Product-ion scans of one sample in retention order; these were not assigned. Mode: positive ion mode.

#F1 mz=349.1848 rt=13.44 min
349.1819 <999>
347.1602 <126>
242.0825 <86>
262.2605 <86>
184.0675 <79>
156.1411 <77>
149.0611 <65>
309.2141 <58>

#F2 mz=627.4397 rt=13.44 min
627.4354 <999>
625.4122 <418>
150.1305 <401>
624.4126 <326>
625.4658 <199>
173.0763 <195>
340.1898 <181>
512.3844 <181>
340.3513 <172>
586.4482 <164>
624.6609 <147>
609.4144 <141>
568.4337 <139>
624.5447 <135>
164.1417 <133>
315.2027 <131>
330.2064 <131>
490.4335 <127>
322.1982 <123>
367.3495 <123>
583.4447 <123>
256.2604 <120>

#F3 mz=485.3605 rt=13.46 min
485.3624 <999>
483.3438 <259>
482.3604 <199>
482.4595 <173>
445.3051 <164>
441.3672 <146>
483.3822 <129>
465.3474 <127>
354.3260 <123>
429.3708 <121>
301.2620 <111>
353.3264 <111>
396.3618 <111>
447.3707 <109>
347.2699 <107>
442.3211 <107>
135.1138 <105>
373.2198 <105>
423.3633 <105>
105.0795 <101>
253.1932 <101>
351.3018 <101>

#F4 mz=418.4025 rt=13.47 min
418.4013 <999>
390.2932 <116>
225.1618 <96>
97.1011 <93>
257.1927 <91>
283.2507 <91>
111.0811 <90>
187.1474 <90>
150.1271 <86>
216.9157 <83>
379.3004 <82>
193.0992 <80>
324.2516 <80>
184.0740 <79>
378.0026 <79>
361.2600 <77>
218.1909 <75>
120.0894 <74>
269.2223 <72>
349.2941 <72>
231.2115 <69>
285.2267 <68>

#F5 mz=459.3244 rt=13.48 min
459.3215 <999>
457.3064 <288>
418.4038 <207>
419.4055 <98>
205.1883 <82>
442.3252 <78>
427.2619 <71>
95.0878 <70>
457.3745 <70>
315.7078 <67>
457.4323 <64>
418.3452 <61>
364.2887 <59>
151.1139 <58>
437.3126 <53>
159.0892 <52>
274.9836 <52>
419.2860 <52>
429.2965 <52>
293.2195 <51>
320.8596 <49>
418.3167 <49>

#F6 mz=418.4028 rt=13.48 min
418.4010 <999>
184.0716 <132>
216.9257 <90>
226.9495 <76>
403.3270 <74>
149.1327 <66>
190.1706 <65>
150.1271 <64>
184.1591 <64>
211.1427 <61>
231.2084 <59>
201.1630 <58>
275.1718 <57>
239.1772 <56>
349.1878 <56>
203.1749 <54>
291.2123 <54>
186.1305 <53>
402.1614 <53>
309.1788 <52>
283.2156 <51>
227.1382 <50>

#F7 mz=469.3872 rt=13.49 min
466.5327 <999>
467.5371 <845>
469.3851 <321>
467.3167 <43>
242.2867 <35>
429.2784 <31>
214.2584 <30>
271.2473 <28>
241.2716 <27>
430.2744 <27>
176.1539 <26>
467.3552 <25>
172.1174 <25>
265.9667 <25>
425.3344 <23>
95.0858 <23>
116.0500 <23>
150.1247 <23>
283.2625 <23>
190.0801 <22>
243.2861 <22>
467.1777 <22>

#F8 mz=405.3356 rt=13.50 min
405.3302 <999>
184.0742 <275>
267.2146 <100>
345.3129 <85>
264.2666 <83>
384.2502 <78>
152.0167 <77>
109.0995 <74>
385.3433 <69>
403.2798 <69>
364.9082 <68>
134.9996 <62>
198.1365 <62>
346.3244 <62>
403.1799 <61>
265.2690 <59>
131.0821 <58>
203.9871 <58>
240.9688 <58>
241.1882 <58>
349.3612 <58>
363.3094 <58>

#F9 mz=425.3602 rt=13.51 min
425.3593 <999>
160.1150 <169>
121.0620 <139>
148.0786 <135>
197.1301 <131>
91.0561 <126>
119.0862 <124>
321.6730 <122>
191.1407 <120>
233.1888 <112>
172.1135 <110>
241.1944 <110>
308.3256 <110>
161.1315 <107>
423.2033 <107>
135.1208 <105>
184.8891 <105>
349.2905 <105>
405.3447 <105>
164.1543 <103>
184.0700 <103>
120.0895 <101>

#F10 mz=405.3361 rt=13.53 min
405.3339 <999>
362.3338 <195>
184.0713 <151>
152.0146 <86>
124.9992 <85>
264.2682 <73>
301.2381 <70>
366.3430 <67>
347.2776 <66>
249.1876 <64>
177.1645 <60>
363.3399 <60>
403.3128 <57>
160.1227 <56>
265.2695 <56>
345.3221 <56>
363.3020 <53>
213.1611 <52>
349.2795 <52>
255.2019 <49>
391.3360 <49>
185.0759 <48>

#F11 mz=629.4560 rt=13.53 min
629.4529 <999>
627.4395 <955>
150.1299 <411>
560.4965 <347>
626.5309 <203>
626.4322 <197>
325.2165 <150>
586.5106 <132>
136.1206 <122>
229.0921 <115>
172.1358 <109>
345.2149 <106>
477.3568 <101>
626.9775 <101>
173.0799 <100>
295.2065 <97>
339.1516 <95>
249.0651 <94>
586.4772 <94>
201.0502 <91>
341.1631 <91>
119.0884 <90>

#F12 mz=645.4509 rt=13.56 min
643.4318 <999>
645.4462 <741>
359.2214 <658>
643.6229 <189>
585.4462 <187>
357.2045 <185>
642.6051 <177>
345.2052 <167>
150.1258 <162>
643.5103 <153>
360.2257 <141>
643.5341 <128>
173.0772 <123>
255.1416 <121>
642.4304 <113>
484.4928 <105>
293.2335 <103>
321.1309 <102>
331.2524 <102>
581.5234 <102>
136.1082 <100>
295.1998 <100>

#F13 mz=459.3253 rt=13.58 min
459.3215 <999>
457.3089 <425>
227.1772 <120>
150.1296 <118>
290.1808 <113>
457.3427 <111>
394.2387 <110>
231.0965 <106>
95.1014 <103>
418.4124 <101>
165.1272 <99>
281.1763 <97>
431.2657 <96>
457.3488 <92>
246.1899 <90>
376.2518 <87>
440.3476 <87>
456.4581 <87>
158.0567 <85>
291.1682 <85>
456.3093 <84>
207.1286 <78>

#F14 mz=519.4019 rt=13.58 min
519.3995 <999>
479.3443 <359>
477.3334 <266>
270.3162 <207>
478.3376 <205>
480.3486 <182>
481.3643 <143>
451.3566 <135>
517.4468 <118>
476.3262 <109>
517.3707 <104>
459.3777 <84>
475.3235 <84>
463.3586 <83>
495.3505 <73>
460.3761 <66>
464.3486 <61>
461.4122 <60>
340.2004 <57>
461.3781 <57>
281.1863 <53>
113.1102 <52>

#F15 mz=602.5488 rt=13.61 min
150.1262 <999>
602.5474 <943>
600.4777 <824>
599.4824 <371>
599.4147 <250>
341.1958 <228>
545.4100 <172>
560.5063 <167>
562.5010 <162>
173.1319 <153>
315.1472 <150>
97.1011 <143>
371.2155 <143>
558.5781 <138>
173.0770 <136>
329.2700 <136>
465.3406 <136>
557.3746 <136>
122.1021 <133>
230.1293 <133>
195.0983 <129>
222.0885 <129>

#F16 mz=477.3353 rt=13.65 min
477.3340 <999>
475.3236 <247>
437.3357 <122>
256.2584 <82>
352.2270 <77>
270.9816 <57>
208.0717 <52>
294.1468 <51>
439.3467 <51>
344.2313 <50>
114.0901 <49>
134.9980 <49>
378.2459 <48>
475.4880 <48>
237.1406 <47>
449.2747 <47>
389.2828 <46>
439.1451 <46>
432.1459 <45>
475.0281 <45>
390.2179 <45>
392.3516 <44>

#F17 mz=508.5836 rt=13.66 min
508.5775 <999>
464.3524 <178>
466.3679 <121>
505.3593 <87>
465.3638 <85>
285.1443 <80>
260.1306 <78>
157.0871 <71>
283.2521 <67>
150.1263 <66>
467.3584 <65>
359.2311 <62>
506.3753 <61>
242.2863 <57>
216.9371 <56>
390.2926 <55>
506.4613 <55>
475.3274 <54>
505.4509 <54>
504.3913 <53>
240.1936 <52>
435.3332 <52>

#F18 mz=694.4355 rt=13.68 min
424.1385 <999>
694.4310 <626>
150.1270 <402>
425.1404 <302>
692.5562 <122>
396.1483 <121>
151.1285 <115>
692.4346 <92>
426.1335 <83>
312.0301 <78>
455.3380 <77>
549.5367 <76>
691.4888 <74>
691.5556 <73>
397.1502 <69>
691.3928 <69>
265.1104 <68>
398.1620 <64>
424.0754 <63>
373.2004 <62>
691.6702 <60>
239.1278 <59>

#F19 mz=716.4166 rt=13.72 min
716.4094 <999>
713.5385 <263>
714.6364 <138>
184.0719 <125>
714.7038 <118>
151.1269 <108>
576.5353 <108>
714.5786 <107>
150.1262 <99>
336.8430 <88>
575.5403 <88>
286.2214 <84>
713.4664 <84>
400.2922 <81>
405.2408 <80>
445.2310 <80>
524.3234 <77>
597.5242 <77>
343.1989 <76>
448.3228 <76>
95.0879 <75>
254.1253 <75>

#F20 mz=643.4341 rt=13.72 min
643.4307 <999>
641.4167 <631>
359.2143 <485>
599.4778 <391>
150.1267 <376>
600.4814 <278>
640.4075 <232>
601.4912 <194>
371.1797 <172>
641.4837 <167>
341.2049 <162>
362.2997 <156>
339.1870 <154>
640.5702 <151>
641.5755 <151>
340.2007 <131>
355.1834 <129>
599.7083 <126>
627.4384 <126>
640.6758 <124>
345.2102 <121>
571.4266 <114>

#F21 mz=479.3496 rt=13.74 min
479.3474 <999>
477.3333 <964>
256.2610 <345>
477.4102 <157>
228.2283 <123>
476.3561 <103>
439.3558 <87>
242.2464 <80>
137.1316 <76>
433.3596 <76>
123.0805 <75>
134.1117 <74>
277.0667 <73>
281.1530 <70>
363.3132 <70>
187.1501 <68>
257.2580 <68>
296.2947 <68>
312.3117 <67>
158.1568 <65>
311.2926 <63>
315.1599 <63>

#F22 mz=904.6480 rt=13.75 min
836.6481 <999>
837.6586 <624>
463.3526 <465>
462.3313 <395>
838.6570 <386>
466.5327 <354>
464.3580 <333>
465.3685 <331>
902.6965 <331>
904.6473 <264>
467.3773 <245>
652.5969 <234>
900.6144 <210>
777.6114 <192>
901.6673 <190>
150.1273 <183>
461.3375 <176>
459.3157 <173>
305.1537 <150>
685.5786 <148>
151.1237 <146>
466.3699 <146>

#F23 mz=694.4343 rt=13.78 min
424.1397 <999>
694.4302 <648>
425.1411 <248>
150.1279 <168>
396.1469 <130>
426.1367 <104>
560.4968 <92>
491.2678 <70>
692.7002 <70>
184.0701 <65>
398.1601 <64>
427.1372 <63>
691.4409 <61>
690.5427 <53>
692.4979 <52>
397.1399 <44>
393.3939 <41>
691.7942 <40>
226.9585 <40>
691.5115 <39>
690.7563 <38>
692.6072 <38>

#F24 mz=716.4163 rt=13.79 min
716.4116 <999>
150.1266 <238>
714.6243 <153>
184.0724 <85>
578.5611 <79>
714.5402 <78>
713.4680 <68>
175.1517 <67>
172.1254 <65>
531.4749 <63>
151.1361 <61>
712.6655 <61>
714.7202 <61>
403.2641 <58>
647.5653 <58>
599.4658 <57>
136.1105 <56>
189.1403 <53>
217.1077 <52>
376.2715 <51>
398.2005 <51>
441.9699 <51>

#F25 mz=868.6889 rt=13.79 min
150.1271 <999>
868.6852 <788>
217.1028 <234>
173.0810 <169>
308.1826 <159>
151.1339 <123>
865.6299 <122>
866.6616 <116>
393.2873 <115>
280.0997 <113>
865.5858 <111>
134.0979 <109>
137.1363 <109>
501.4111 <109>
264.1007 <107>
440.7031 <107>
748.9861 <107>
179.1754 <102>
236.0269 <102>
218.1176 <100>
319.2434 <100>
443.2218 <99>

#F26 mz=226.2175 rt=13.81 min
226.2156 <999>
224.2026 <116>
184.2020 <108>
111.0834 <99>
169.0738 <99>
212.0846 <99>
197.1023 <97>
116.9696 <88>
185.2114 <86>
222.1304 <69>
142.9914 <56>

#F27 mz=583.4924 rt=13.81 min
583.4899 <999>
581.5828 <205>
150.1280 <168>
581.4378 <130>
539.4142 <123>
581.7202 <107>
401.1967 <101>
580.3984 <98>
580.5763 <96>
507.0151 <91>
264.2668 <89>
161.1266 <88>
130.1565 <85>
581.3800 <85>
266.1553 <83>
567.3618 <82>
580.5146 <80>
581.4845 <80>
171.1868 <79>
552.2750 <79>
252.1211 <77>
451.3536 <77>

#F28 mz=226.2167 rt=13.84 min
226.2158 <999>
206.0732 <107>
165.1606 <101>
182.0882 <86>
184.0917 <86>
184.2034 <86>
114.9529 <79>
90.9764 <78>
128.1391 <78>
149.9590 <76>
142.1596 <74>
184.9812 <71>
224.1936 <68>
183.0913 <63>

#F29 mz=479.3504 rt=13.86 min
479.3500 <999>
477.3339 <752>
256.2607 <350>
173.1373 <156>
451.3110 <154>
439.3643 <149>
437.3518 <145>
436.3521 <132>
213.2482 <129>
233.1554 <127>
317.2161 <127>
184.8891 <125>
476.3999 <125>
449.3894 <120>
175.2149 <118>
367.8911 <118>
447.3666 <118>
462.4219 <118>
338.2871 <116>
406.1866 <116>
415.3142 <116>
461.3460 <116>

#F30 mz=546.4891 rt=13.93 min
546.4862 <999>
544.4844 <443>
543.4303 <228>
543.4838 <197>
544.3776 <187>
505.4306 <177>
475.3170 <149>
503.3485 <147>
527.3806 <144>
78.8933 <142>
487.4062 <139>
181.1038 <137>
189.1292 <137>
255.1413 <131>
507.4271 <131>
542.4918 <131>
311.2925 <129>
185.1651 <126>
242.9221 <126>
270.2420 <126>
303.0748 <126>
352.3022 <126>

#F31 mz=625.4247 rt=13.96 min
622.0295 <999>
625.4208 <501>
150.1270 <364>
623.6333 <312>
623.5247 <287>
623.0229 <249>
622.6234 <231>
623.3887 <229>
204.9773 <200>
622.4821 <162>
540.0094 <157>
583.4243 <153>
581.4201 <150>
558.0073 <144>
582.4589 <139>
609.4010 <139>
340.1928 <137>
338.1806 <132>
325.2107 <126>
420.2806 <126>
585.4699 <126>
265.2529 <124>

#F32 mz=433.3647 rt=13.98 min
433.3628 <999>
285.1313 <90>
175.1463 <70>
121.0991 <68>
197.1300 <68>
226.9515 <68>
377.2523 <66>
431.3416 <66>
219.1120 <63>
228.9564 <61>
359.3712 <61>
430.3734 <59>
158.9612 <56>
378.3277 <56>
201.1291 <55>
431.2507 <55>
430.4395 <49>
160.1150 <48>
374.3507 <43>
427.8751 <41>
373.3416 <40>
150.1247 <39>

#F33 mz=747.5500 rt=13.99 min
150.1270 <999>
747.5438 <676>
745.5848 <510>
627.4974 <453>
172.1118 <438>
219.1739 <282>
136.1080 <279>
151.1302 <269>
687.5126 <264>
173.0789 <246>
184.0686 <243>
745.1559 <218>
206.1074 <197>
451.2982 <187>
229.1389 <182>
685.5657 <179>
204.0886 <177>
235.0908 <177>
733.4676 <172>
226.9522 <164>
310.2751 <159>
443.2968 <159>

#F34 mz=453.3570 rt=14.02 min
453.3548 <999>
451.3611 <333>
200.1993 <113>
228.2342 <112>
196.1371 <98>
261.1373 <95>
223.1493 <89>
284.2925 <76>
375.2999 <74>
275.1230 <71>
230.1118 <67>
450.4838 <64>
369.2827 <63>
247.0157 <61>
135.0054 <55>
385.3716 <55>
409.3222 <55>
137.1203 <52>
107.0824 <50>
450.3148 <50>
450.3552 <50>
133.0975 <46>

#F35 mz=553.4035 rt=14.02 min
550.6303 <999>
551.6283 <677>
553.3994 <632>
550.5385 <289>
513.4076 <217>
508.5491 <192>
551.5209 <171>
551.3985 <147>
283.2733 <140>
544.8738 <112>
510.3834 <110>
515.4215 <108>
535.4658 <105>
297.3309 <103>
550.4627 <101>
299.1490 <98>
551.1119 <98>
137.1306 <94>
138.0938 <93>
184.0678 <91>
401.3408 <91>
226.9499 <89>

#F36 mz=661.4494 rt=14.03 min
150.1290 <999>
659.5597 <489>
661.4526 <472>
659.4384 <350>
343.2253 <348>
359.2194 <297>
151.1301 <290>
659.6269 <215>
590.5367 <202>
601.4778 <202>
658.5291 <190>
658.6246 <190>
623.5079 <164>
645.4462 <159>
205.1062 <157>
243.1306 <133>
311.2934 <131>
357.2136 <129>
622.5167 <124>
299.2041 <122>
374.1981 <122>
200.9519 <120>

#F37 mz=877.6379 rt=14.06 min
877.6423 <999>
150.1268 <586>
226.9509 <341>
875.6716 <313>
875.5673 <285>
217.1067 <201>
627.4467 <199>
634.8965 <177>
594.3840 <164>
808.5746 <160>
161.1115 <154>
873.6501 <154>
625.5151 <152>
146.9789 <144>
293.1894 <140>
261.1268 <134>
488.4304 <132>
158.9658 <130>
295.2136 <128>
465.3544 <126>
874.6774 <126>
266.2626 <118>

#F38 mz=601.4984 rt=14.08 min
599.4756 <999>
150.1277 <426>
598.5261 <242>
560.3980 <179>
598.4791 <165>
136.1094 <153>
558.4720 <131>
172.1152 <124>
559.4850 <113>
283.1691 <105>
169.0789 <103>
512.3618 <102>
599.3908 <102>
565.4388 <100>
464.9078 <97>
562.2442 <96>
219.1771 <94>
205.0489 <93>
317.1809 <93>
315.1461 <91>
343.2175 <91>
562.4047 <91>

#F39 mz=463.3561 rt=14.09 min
463.3557 <999>
461.3391 <573>
393.2166 <79>
214.2465 <55>
242.2909 <53>
270.9866 <52>
173.0747 <49>
431.2789 <47>
150.0811 <46>
215.1885 <46>
460.3065 <46>
349.2129 <45>
359.3605 <44>
280.1366 <44>
109.0976 <42>
397.2087 <42>
403.2445 <42>
229.1195 <41>
270.3145 <41>
460.4035 <41>
269.1901 <40>
337.2708 <40>

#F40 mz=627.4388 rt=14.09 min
627.4451 <999>
150.1275 <634>
625.4279 <594>
625.5502 <352>
584.4705 <242>
607.3997 <242>
624.6445 <219>
585.4587 <214>
625.6509 <211>
586.4486 <209>
149.9616 <196>
585.4785 <191>
625.5096 <191>
137.1108 <181>
343.1919 <174>
339.1887 <166>
573.3508 <164>
327.2248 <161>
463.3474 <159>
563.4645 <159>
151.1260 <156>
623.4202 <156>

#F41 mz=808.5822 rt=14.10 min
808.5861 <999>
150.1277 <593>
674.6088 <545>
603.5244 <449>
217.1061 <392>
151.1262 <384>
806.5722 <375>
805.6000 <288>
465.2404 <277>
740.5649 <277>
357.2020 <254>
805.6827 <243>
146.9798 <240>
240.1912 <234>
675.6097 <229>
806.6080 <223>
163.1439 <220>
806.6526 <215>
604.5485 <200>
201.1323 <198>
122.0979 <192>
249.0716 <189>

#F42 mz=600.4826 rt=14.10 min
600.4780 <999>
598.4584 <918>
150.1286 <801>
597.4590 <787>
598.5182 <677>
273.2542 <330>
168.0025 <301>
597.6050 <287>
483.4730 <269>
560.3875 <269>
533.4271 <252>
133.0699 <248>
559.4803 <248>
571.3892 <237>
273.1523 <234>
217.1313 <227>
283.2664 <227>
557.4446 <227>
598.6188 <227>
147.0900 <220>
598.6695 <216>
335.1870 <213>

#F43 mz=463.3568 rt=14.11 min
463.3542 <999>
461.3386 <538>
461.3847 <86>
226.9515 <80>
242.2818 <77>
200.9459 <60>
461.5367 <60>
158.9614 <58>
270.3143 <56>
267.1757 <55>
419.3720 <54>
461.4769 <51>
173.0772 <50>
243.2140 <50>
181.1067 <47>
214.2493 <47>
168.9935 <46>
292.2154 <46>
326.1828 <45>
294.2021 <44>
460.4258 <44>
389.2131 <42>

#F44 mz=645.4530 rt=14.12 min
645.4489 <999>
150.1279 <771>
643.4343 <641>
359.2213 <638>
360.2197 <353>
361.2280 <330>
355.2075 <245>
643.5143 <230>
643.5951 <211>
325.2160 <207>
643.5269 <201>
345.2359 <198>
357.2079 <175>
642.4464 <175>
602.4918 <163>
219.1063 <149>
629.4600 <129>
588.4355 <127>
599.4522 <119>
306.2014 <118>
601.4939 <114>
462.3452 <113>

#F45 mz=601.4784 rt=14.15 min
599.4752 <999>
601.4788 <485>
150.1257 <190>
598.4712 <149>
135.0029 <127>
561.3994 <117>
156.1386 <104>
315.1920 <101>
558.4817 <89>
560.3723 <88>
164.1411 <80>
599.6355 <78>
176.1382 <77>
226.9495 <72>
559.4766 <72>
184.9812 <70>
95.0918 <68>
105.0735 <67>
151.1312 <67>
322.1838 <67>
273.2639 <66>
173.0772 <65>

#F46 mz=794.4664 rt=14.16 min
150.1256 <999>
217.1042 <463>
724.5212 <268>
752.5821 <226>
172.1116 <218>
792.5259 <209>
231.1362 <170>
791.5909 <161>
365.1826 <149>
184.0715 <145>
753.6202 <145>
159.9693 <142>
226.9485 <140>
389.1859 <138>
750.5476 <136>
790.5795 <136>
130.1642 <132>
384.1469 <132>
173.0773 <130>
270.2425 <126>
174.1122 <124>
345.2375 <124>

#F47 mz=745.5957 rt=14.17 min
150.1266 <999>
745.5948 <577>
217.1020 <343>
674.5997 <255>
743.5602 <242>
151.1281 <145>
743.9938 <143>
184.0676 <129>
235.0924 <129>
180.0985 <126>
603.5478 <126>
683.5853 <126>
676.6084 <124>
619.5326 <118>
136.1102 <115>
226.9496 <104>
300.1961 <104>
200.0724 <102>
221.1912 <102>
239.1222 <102>
134.9984 <100>
625.5481 <100>

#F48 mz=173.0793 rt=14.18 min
173.0780 <999>
159.0843 <86>
134.0956 <75>

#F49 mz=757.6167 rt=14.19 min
150.1281 <999>
757.6147 <401>
619.5248 <356>
753.5667 <284>
755.4615 <264>
755.7173 <246>
755.5345 <225>
754.5272 <217>
688.6255 <212>
699.5462 <212>
172.1108 <194>
217.1039 <194>
755.6104 <173>
689.6175 <140>
754.5869 <137>
339.1884 <130>
311.2879 <127>
755.2205 <127>
641.5980 <123>
754.6910 <123>
543.3223 <114>
239.2359 <113>

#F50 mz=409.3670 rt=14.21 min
409.3643 <999>
283.2393 <48>
392.3325 <46>
365.3217 <44>
364.3192 <43>
407.3581 <40>
104.1107 <37>
163.1487 <34>
271.2343 <30>
395.1758 <30>
135.0028 <29>
193.1960 <29>
407.4028 <29>
175.1516 <28>
197.1273 <28>
268.2175 <28>
282.2318 <28>
226.2183 <28>
262.2667 <28>
336.2695 <28>
150.1247 <27>
173.1346 <27>

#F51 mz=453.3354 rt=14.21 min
453.3333 <999>
187.0356 <706>
188.0420 <260>
451.3578 <214>
145.1100 <144>
380.2346 <138>
184.8972 <134>
167.1744 <132>
379.4163 <124>
150.1266 <114>
314.9975 <110>
302.2093 <106>
386.3145 <104>
149.1315 <94>
204.1975 <94>
269.3007 <90>
451.3150 <88>
216.9287 <85>
440.3102 <83>
312.2976 <81>
413.7258 <81>
205.0487 <79>

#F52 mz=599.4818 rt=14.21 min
599.4781 <999>
597.4598 <388>
156.1351 <101>
555.4215 <80>
150.1270 <79>
596.5239 <78>
329.2015 <75>
597.2952 <73>
596.4432 <71>
561.4864 <69>
557.4700 <66>
593.5233 <66>
596.9866 <66>
597.6119 <66>
573.5309 <59>
286.3155 <58>
452.3389 <54>
254.2820 <53>
295.9351 <53>
183.1154 <53>
241.1913 <53>
556.4482 <53>

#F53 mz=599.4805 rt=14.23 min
599.4771 <999>
597.4617 <361>
596.4336 <91>
560.3920 <90>
535.4368 <89>
597.6066 <89>
492.5508 <86>
597.3852 <86>
596.6069 <82>
556.4233 <77>
596.6370 <77>
266.2784 <70>
596.5136 <70>
533.4906 <67>
555.4111 <66>
236.1429 <65>
290.2005 <65>
595.9562 <64>
259.1113 <63>
597.8866 <63>
531.0617 <62>
561.3946 <62>

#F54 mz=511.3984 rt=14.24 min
511.3931 <999>
508.5744 <615>
509.5494 <444>
509.5864 <407>
284.2952 <123>
421.3513 <123>
509.4997 <114>
124.1093 <112>
256.2626 <106>
482.3931 <92>
185.1408 <87>
355.3307 <87>
464.5159 <83>
381.3221 <81>
301.2206 <80>
287.2457 <79>
273.2571 <77>
242.2433 <76>
384.2736 <76>
326.3443 <74>
508.3285 <74>
481.5312 <73>

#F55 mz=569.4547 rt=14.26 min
569.4526 <999>
310.3064 <190>
300.2882 <126>
566.5486 <118>
282.2780 <112>
567.4166 <111>
567.3851 <94>
283.2684 <91>
567.5594 <86>
311.3083 <79>
366.1348 <78>
284.2930 <75>
566.5620 <68>
567.4716 <64>
287.1615 <57>
145.1076 <50>
555.4849 <50>
365.2886 <49>
513.4438 <48>
123.1203 <47>
285.0038 <47>
532.3836 <46>

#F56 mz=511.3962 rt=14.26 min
509.5855 <999>
508.5822 <882>
511.3887 <469>
509.5425 <252>
257.2630 <228>
509.5093 <226>
271.3164 <193>
473.3715 <165>
256.2576 <150>
508.3987 <145>
270.2913 <141>
469.3767 <120>
102.0910 <119>
284.2948 <119>
355.2371 <117>
254.2792 <111>
268.2665 <111>
436.4809 <107>
241.2038 <104>
135.0029 <100>
212.2004 <100>
443.3306 <98>

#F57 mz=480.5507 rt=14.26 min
480.5483 <999>
240.2266 <274>
478.4287 <197>
478.3311 <180>
286.3004 <136>
254.2902 <131>
396.3480 <125>
477.4655 <121>
441.3257 <117>
463.3426 <112>
297.1622 <108>
167.1127 <104>
324.2016 <102>
240.2681 <97>
280.1196 <95>
173.0771 <93>
187.1447 <91>
237.1441 <89>
392.8808 <89>
464.3627 <87>
463.3854 <85>
123.1181 <81>

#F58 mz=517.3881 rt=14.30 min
517.3851 <999>
515.4351 <174>
514.5290 <89>
515.3463 <80>
477.3813 <70>
109.1079 <61>
477.4001 <50>
226.9480 <49>
165.0276 <48>
362.9303 <47>
265.1076 <44>
134.1025 <43>
435.3133 <43>
476.3515 <43>
478.4077 <43>
358.3195 <42>
477.4060 <42>
472.0321 <41>
475.3394 <41>
135.0028 <39>
479.3808 <39>
497.3949 <39>

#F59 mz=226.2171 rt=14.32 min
226.2151 <999>
184.2023 <195>
154.0738 <123>
209.0808 <109>
128.1412 <102>
118.9689 <90>
170.0895 <90>
135.1161 <82>
195.1011 <80>
208.1654 <66>
183.1827 <57>
159.9388 <43>

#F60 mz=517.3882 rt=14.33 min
517.3854 <999>
515.4378 <269>
476.2926 <216>
514.3963 <168>
477.3752 <164>
477.3276 <122>
109.1037 <120>
107.0829 <118>
469.3980 <118>
358.3075 <108>
514.4343 <108>
265.1041 <104>
195.9527 <103>
515.3542 <99>
515.5421 <97>
478.3833 <95>
150.1270 <94>
183.9917 <92>
483.1003 <92>
475.3828 <90>
315.0257 <87>
479.2891 <87>

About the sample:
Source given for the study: mixed oral bacterial isolates
Acquired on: maXis
Material: biofilm extract
Data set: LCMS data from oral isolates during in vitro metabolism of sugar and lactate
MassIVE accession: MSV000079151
